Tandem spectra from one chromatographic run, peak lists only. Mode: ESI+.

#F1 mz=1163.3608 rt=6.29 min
mz=184.072 int=7
mz=758.567 int=42
mz=759.569 int=6
mz=784.581 int=100
mz=785.591 int=12

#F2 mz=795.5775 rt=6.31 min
mz=184.073 int=20
mz=623.502 int=11
mz=624.505 int=2
mz=747.491 int=14
mz=748.501 int=2
mz=784.585 int=100
mz=785.589 int=17
mz=786.591 int=3
mz=787.592 int=3
mz=790.575 int=2
mz=795.577 int=30

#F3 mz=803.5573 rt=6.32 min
mz=184.073 int=4
mz=413.267 int=2
mz=478.328 int=5
mz=479.337 int=1
mz=502.328 int=3
mz=503.319 int=1
mz=504.345 int=3
mz=528.345 int=4
mz=575.505 int=12
mz=601.521 int=3
mz=602.524 int=1
mz=662.430 int=2
mz=664.277 int=1
mz=675.440 int=2
mz=675.944 int=1
mz=716.525 int=13
mz=743.594 int=1
mz=744.532 int=1
mz=763.484 int=1
mz=784.581 int=4
mz=785.551 int=1
mz=785.580 int=1
mz=785.614 int=1
mz=786.502 int=1
mz=786.600 int=1
mz=796.504 int=1
mz=803.560 int=100

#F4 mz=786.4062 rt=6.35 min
mz=86.098 int=3
mz=125.000 int=7
mz=184.073 int=100
mz=185.076 int=53
mz=186.078 int=27
mz=784.080 int=10

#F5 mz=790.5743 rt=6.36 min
mz=184.073 int=15
mz=550.327 int=1
mz=649.519 int=32
mz=790.568 int=100

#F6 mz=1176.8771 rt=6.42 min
mz=184.074 int=9
mz=731.618 int=4
mz=742.547 int=3
mz=742.572 int=6
mz=743.582 int=12
mz=753.558 int=4
mz=753.582 int=3
mz=754.601 int=5
mz=766.579 int=28
mz=767.571 int=6
mz=767.597 int=5
mz=768.591 int=16
mz=769.595 int=3
mz=772.584 int=7
mz=784.588 int=100
mz=785.590 int=60
mz=786.591 int=22
mz=792.591 int=4
mz=806.556 int=4
mz=808.588 int=12
mz=809.573 int=6
mz=810.561 int=4
mz=810.598 int=18
mz=811.598 int=4
mz=811.626 int=5
mz=816.566 int=5
mz=833.595 int=3
mz=834.590 int=3

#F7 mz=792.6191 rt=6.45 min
mz=184.074 int=100
mz=607.557 int=9
mz=651.534 int=22
mz=734.569 int=92
mz=784.587 int=2
mz=790.059 int=3

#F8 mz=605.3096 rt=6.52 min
mz=117.012 int=4
mz=285.242 int=1
mz=347.172 int=1
mz=403.244 int=1
mz=429.368 int=2
mz=429.387 int=1
mz=441.301 int=1
mz=575.308 int=27
mz=605.313 int=100

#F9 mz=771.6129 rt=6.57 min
mz=184.074 int=38
mz=185.076 int=6
mz=186.077 int=3
mz=577.516 int=4
mz=599.499 int=9
mz=723.490 int=16
mz=724.497 int=3
mz=760.586 int=100
mz=761.591 int=21
mz=762.591 int=2
mz=763.585 int=3

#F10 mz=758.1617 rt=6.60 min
mz=124.999 int=2
mz=184.073 int=100
mz=185.076 int=11
mz=740.615 int=3

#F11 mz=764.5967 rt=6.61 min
mz=184.074 int=11
mz=185.077 int=6
mz=186.078 int=6
mz=187.081 int=1
mz=579.534 int=17
mz=762.152 int=1
mz=764.595 int=100

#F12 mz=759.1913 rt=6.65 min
mz=184.073 int=100
mz=185.076 int=20
mz=186.078 int=6
mz=741.603 int=2

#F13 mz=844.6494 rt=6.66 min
mz=184.073 int=14
mz=761.589 int=2
mz=786.600 int=100
mz=834.596 int=2
mz=835.602 int=4
mz=836.610 int=4
mz=837.620 int=3

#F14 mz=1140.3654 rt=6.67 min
mz=184.074 int=4
mz=184.092 int=6
mz=722.502 int=19
mz=733.623 int=15
mz=750.544 int=27
mz=760.568 int=100
mz=761.567 int=4
mz=782.579 int=12
mz=786.586 int=33
mz=787.596 int=8
mz=807.547 int=4
mz=808.577 int=8
mz=1140.375 int=33

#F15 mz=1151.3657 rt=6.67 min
mz=184.073 int=21
mz=733.624 int=51
mz=734.613 int=29
mz=734.654 int=24
mz=747.523 int=15
mz=748.588 int=15
mz=755.599 int=38
mz=756.608 int=73
mz=757.632 int=19
mz=760.569 int=64
mz=760.598 int=52
mz=761.584 int=12
mz=770.589 int=7
mz=779.599 int=8
mz=782.542 int=19
mz=782.573 int=25
mz=782.595 int=13
mz=783.624 int=15
mz=786.600 int=100
mz=787.584 int=18
mz=787.613 int=47
mz=788.596 int=11
mz=793.567 int=11
mz=793.586 int=8
mz=794.601 int=23
mz=808.577 int=40
mz=809.563 int=15
mz=809.594 int=13

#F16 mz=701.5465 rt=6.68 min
mz=263.238 int=2
mz=266.285 int=4
mz=267.286 int=2
mz=279.269 int=4
mz=280.274 int=4
mz=337.274 int=79
mz=338.278 int=100
mz=364.261 int=49
mz=365.265 int=42
mz=460.281 int=5
mz=461.287 int=9
mz=559.502 int=3
mz=560.512 int=47
mz=683.519 int=7

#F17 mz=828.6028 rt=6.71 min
mz=184.073 int=14
mz=769.513 int=2
mz=770.604 int=35
mz=786.605 int=2
mz=828.610 int=100

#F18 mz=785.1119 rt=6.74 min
mz=125.000 int=3
mz=184.073 int=100
mz=185.077 int=15
mz=186.078 int=3
mz=761.587 int=4
mz=782.557 int=2
mz=783.586 int=4

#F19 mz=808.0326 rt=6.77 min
mz=146.982 int=3
mz=184.073 int=42
mz=185.076 int=5
mz=603.534 int=5
mz=625.515 int=23
mz=749.505 int=37
mz=786.600 int=63
mz=787.602 int=100
mz=788.606 int=50

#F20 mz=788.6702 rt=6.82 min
mz=86.098 int=3
mz=125.000 int=6
mz=184.073 int=100
mz=185.076 int=58
mz=186.078 int=32
mz=786.091 int=13

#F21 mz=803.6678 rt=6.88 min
mz=184.073 int=26
mz=185.076 int=1
mz=413.266 int=10
mz=743.571 int=2
mz=744.591 int=5
mz=745.593 int=61
mz=803.658 int=100

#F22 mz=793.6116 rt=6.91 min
mz=184.074 int=2
mz=603.537 int=1
mz=607.577 int=1
mz=608.567 int=4
mz=610.552 int=6
mz=651.526 int=1
mz=652.538 int=11
mz=734.544 int=12
mz=774.602 int=1
mz=793.611 int=100

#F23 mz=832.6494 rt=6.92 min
mz=184.073 int=17
mz=603.529 int=4
mz=604.538 int=20
mz=649.516 int=9
mz=744.578 int=6
mz=745.585 int=40
mz=773.509 int=10
mz=773.562 int=3
mz=774.601 int=100
mz=832.650 int=58

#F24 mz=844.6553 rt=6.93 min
mz=184.073 int=15
mz=604.538 int=2
mz=784.505 int=2
mz=785.542 int=3
mz=786.601 int=76
mz=787.606 int=3
mz=788.607 int=17
mz=844.648 int=100

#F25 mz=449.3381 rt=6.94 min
mz=59.063 int=78
mz=150.028 int=3
mz=350.344 int=5
mz=449.335 int=100

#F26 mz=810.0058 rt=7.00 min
mz=125.001 int=3
mz=184.074 int=100
mz=185.079 int=4
mz=604.540 int=2
mz=626.510 int=5
mz=626.531 int=3
mz=651.531 int=4
mz=725.510 int=5
mz=726.505 int=2
mz=750.505 int=9
mz=784.570 int=5
mz=784.597 int=8
mz=785.585 int=10
mz=787.583 int=3
mz=806.608 int=3

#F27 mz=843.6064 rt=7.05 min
mz=146.981 int=1
mz=184.073 int=7
mz=232.072 int=1
mz=479.352 int=1
mz=658.581 int=1
mz=660.546 int=3
mz=681.610 int=1
mz=760.654 int=1
mz=762.586 int=1
mz=762.608 int=1
mz=770.601 int=2
mz=783.550 int=1
mz=783.625 int=3
mz=784.538 int=10
mz=784.596 int=1
mz=785.645 int=18
mz=786.601 int=1
mz=787.607 int=5
mz=787.647 int=1
mz=791.590 int=1
mz=843.612 int=100

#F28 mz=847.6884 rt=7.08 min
mz=184.073 int=100
mz=185.077 int=12
mz=664.540 int=4
mz=759.636 int=10
mz=760.582 int=6
mz=760.641 int=78
mz=762.603 int=5
mz=763.607 int=5
mz=764.608 int=13
mz=776.625 int=4
mz=788.525 int=4
mz=789.619 int=76

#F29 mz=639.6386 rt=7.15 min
mz=88.114 int=37
mz=264.272 int=4
mz=453.137 int=1
mz=454.131 int=2
mz=510.185 int=4
mz=534.493 int=1
mz=534.515 int=6
mz=534.538 int=8
mz=552.529 int=7
mz=552.557 int=1
mz=566.247 int=3
mz=566.262 int=1
mz=609.420 int=4
mz=622.292 int=8
mz=622.323 int=10
mz=639.640 int=100

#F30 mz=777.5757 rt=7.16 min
mz=184.073 int=26
mz=185.077 int=5
mz=307.307 int=7
mz=308.304 int=4
mz=385.274 int=66
mz=386.276 int=100
mz=392.295 int=40
mz=393.295 int=36
mz=467.315 int=3
mz=509.272 int=6
mz=509.303 int=4
mz=636.545 int=49
mz=742.532 int=6
mz=759.566 int=13

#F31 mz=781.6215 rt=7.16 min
mz=184.076 int=1
mz=390.295 int=1
mz=391.309 int=1
mz=579.541 int=1
mz=598.551 int=8
mz=638.564 int=1
mz=639.555 int=1
mz=640.570 int=12
mz=722.546 int=17
mz=763.662 int=1
mz=774.530 int=2
mz=781.613 int=100

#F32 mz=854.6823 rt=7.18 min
mz=184.074 int=8
mz=624.586 int=2
mz=735.573 int=2
mz=748.545 int=3
mz=748.569 int=3
mz=753.530 int=2
mz=753.568 int=8
mz=794.495 int=2
mz=794.621 int=12
mz=796.623 int=100
mz=807.653 int=3
mz=854.676 int=50

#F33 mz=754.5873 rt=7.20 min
mz=203.180 int=4
mz=204.183 int=4
mz=270.228 int=3
mz=295.317 int=4
mz=308.302 int=4
mz=361.273 int=56
mz=362.277 int=100
mz=363.280 int=67
mz=392.292 int=47
mz=393.296 int=70
mz=394.298 int=38
mz=484.283 int=3
mz=485.286 int=9
mz=486.286 int=8
mz=611.537 int=5
mz=612.542 int=8
mz=613.545 int=69
mz=736.553 int=10

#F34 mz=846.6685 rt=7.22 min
mz=184.073 int=13
mz=788.614 int=100

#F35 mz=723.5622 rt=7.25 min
mz=580.536 int=28
mz=581.539 int=20
mz=582.543 int=100
mz=723.561 int=87

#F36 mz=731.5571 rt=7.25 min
mz=184.072 int=11
mz=295.316 int=2
mz=308.304 int=4
mz=309.308 int=2
mz=337.274 int=24
mz=338.278 int=47
mz=339.280 int=50
mz=340.283 int=19
mz=392.294 int=10
mz=393.297 int=24
mz=394.299 int=26
mz=395.300 int=15
mz=461.285 int=3
mz=462.289 int=3
mz=463.297 int=3
mz=588.544 int=7
mz=589.552 int=11
mz=590.555 int=100
mz=713.558 int=5

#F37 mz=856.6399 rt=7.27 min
mz=184.074 int=10
mz=614.559 int=1
mz=753.548 int=1
mz=755.571 int=2
mz=761.486 int=1
mz=769.590 int=1
mz=773.537 int=1
mz=791.549 int=1
mz=796.453 int=1
mz=796.532 int=1
mz=797.515 int=1
mz=798.633 int=12
mz=856.639 int=100

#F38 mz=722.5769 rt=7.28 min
mz=102.128 int=3
mz=579.534 int=7
mz=580.537 int=13
mz=581.543 int=100

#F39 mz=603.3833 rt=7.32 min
mz=88.113 int=100
mz=89.116 int=16
mz=585.532 int=45
mz=585.573 int=10

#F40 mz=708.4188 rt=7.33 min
mz=88.114 int=12
mz=129.069 int=1
mz=133.062 int=3
mz=361.265 int=4
mz=363.285 int=1
mz=406.307 int=6
mz=539.437 int=2
mz=557.456 int=8
mz=593.488 int=1
mz=593.516 int=7
mz=593.556 int=4
mz=639.487 int=1
mz=651.184 int=2
mz=651.211 int=1
mz=667.236 int=46
mz=708.415 int=100

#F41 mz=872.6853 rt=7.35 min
mz=184.073 int=11
mz=439.266 int=2
mz=814.630 int=100

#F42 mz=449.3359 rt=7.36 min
mz=59.063 int=80
mz=410.307 int=2
mz=419.311 int=14
mz=419.820 int=3
mz=449.340 int=100

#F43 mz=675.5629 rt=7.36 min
mz=59.062 int=15
mz=184.076 int=3
mz=640.611 int=1
mz=675.562 int=100

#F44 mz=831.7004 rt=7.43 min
mz=184.074 int=43
mz=185.076 int=2
mz=771.608 int=4
mz=772.620 int=5
mz=773.641 int=100
mz=813.685 int=3

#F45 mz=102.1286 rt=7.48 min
mz=58.067 int=3
mz=60.048 int=63
mz=60.085 int=36
mz=74.098 int=1
mz=102.130 int=100

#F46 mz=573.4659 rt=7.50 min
mz=59.064 int=24
mz=299.259 int=3
mz=300.262 int=1
mz=300.269 int=3
mz=313.263 int=1
mz=314.283 int=1
mz=355.277 int=5
mz=538.494 int=15
mz=556.516 int=4
mz=573.466 int=100

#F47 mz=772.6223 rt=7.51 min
mz=184.073 int=14
mz=631.565 int=22
mz=772.616 int=100

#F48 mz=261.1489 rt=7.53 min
mz=54.990 int=3
mz=88.115 int=3
mz=98.977 int=100
mz=99.978 int=11
mz=102.089 int=7
mz=140.002 int=36
mz=141.003 int=9
mz=141.009 int=19
mz=141.036 int=30
mz=158.997 int=23
mz=159.033 int=32
mz=159.993 int=23
mz=160.037 int=40
mz=177.077 int=19
mz=200.055 int=5
mz=200.066 int=15
mz=201.028 int=28
mz=201.066 int=26
mz=201.117 int=15
mz=220.096 int=16
mz=244.137 int=6

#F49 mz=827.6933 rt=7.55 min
mz=184.073 int=12
mz=185.077 int=2
mz=186.079 int=1
mz=644.564 int=1
mz=647.622 int=1
mz=768.551 int=6
mz=810.666 int=1
mz=819.704 int=2
mz=821.659 int=1
mz=827.684 int=100

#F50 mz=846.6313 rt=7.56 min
mz=184.073 int=17
mz=185.076 int=3
mz=661.611 int=8
mz=787.559 int=6
mz=787.663 int=5
mz=788.669 int=100
mz=846.632 int=49

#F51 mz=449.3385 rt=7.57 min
mz=59.063 int=73
mz=410.304 int=2
mz=419.315 int=2
mz=449.337 int=100

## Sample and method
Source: Homo sapiens
Sample: clinical group: scleroderma, low risk of PAH; method: reversed-phase LC-MS, positive mode, QTOF; treatment: rest; material: plasma
Title: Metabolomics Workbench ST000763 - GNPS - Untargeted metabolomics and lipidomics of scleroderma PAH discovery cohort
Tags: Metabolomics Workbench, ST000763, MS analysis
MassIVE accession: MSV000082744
